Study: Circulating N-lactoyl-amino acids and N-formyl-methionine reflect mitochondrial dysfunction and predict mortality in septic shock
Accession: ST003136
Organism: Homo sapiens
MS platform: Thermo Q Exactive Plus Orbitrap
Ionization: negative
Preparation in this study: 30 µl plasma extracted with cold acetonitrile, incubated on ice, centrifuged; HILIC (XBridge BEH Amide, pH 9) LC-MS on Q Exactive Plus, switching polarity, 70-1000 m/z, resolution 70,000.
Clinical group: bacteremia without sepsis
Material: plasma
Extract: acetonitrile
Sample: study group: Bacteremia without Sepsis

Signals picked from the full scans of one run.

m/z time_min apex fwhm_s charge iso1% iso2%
440.034 4.62 5.6e4 5 - - -
113.061 4.62 4.9e4 7 - - -
122.990 4.62 3.7e4 5 - - -
334.062 4.62 3.5e4 5 - - -
74.033 4.62 2.9e4 25 - - -
449.995 4.62 2.8e4 6 - - -
103.004 4.64 7.5e5 35 - - -
412.039 4.64 7.2e5 7 1 16 9
316.051 4.64 2.6e5 7 - - -
212.002 4.64 2.5e5 6 - - -
326.125 4.64 2.4e5 6 1 16 -
368.049 4.64 2.3e5 7 1 19 -
319.020 4.64 2.2e5 6 - - -
430.005 4.64 2.0e5 10 1 16 42
282.997 4.64 1.4e5 6 - - -
332.145 4.64 1.4e5 6 - - -
199.059 4.64 1.2e5 14 - - -
156.053 4.64 1.2e5 14 - - -
168.012 4.64 1.1e5 6 - - -
366.034 4.64 1.1e5 5 - - -
113.036 4.64 1.0e5 15 - - -
208.006 4.64 9.3e4 6 - - -
110.007 4.64 8.5e4 7 - - -
745.075 4.64 6.3e4 5 - - -
153.997 4.64 6.2e4 7 - - -
123.997 4.64 5.9e4 8 - - -
318.012 4.64 5.5e4 5 - - -
98.007 4.64 5.4e4 6 - - -
127.897 4.64 4.4e4 20 - - -
339.110 4.64 4.1e4 11 - - -
240.022 4.64 4.1e4 7 - - -
152.007 4.64 3.6e4 7 - - -
195.051 4.64 3.5e4 5 - - -
150.002 4.64 3.2e4 8 - - -
227.005 4.64 3.1e4 34 - - -
127.051 4.64 2.9e4 19 - - -
416.011 4.66 6.8e5 8 1 17 10
283.030 4.66 4.5e5 6 - - -
328.107 4.66 4.3e5 5 1 16 -
434.021 4.66 4.2e5 10 1 17 -
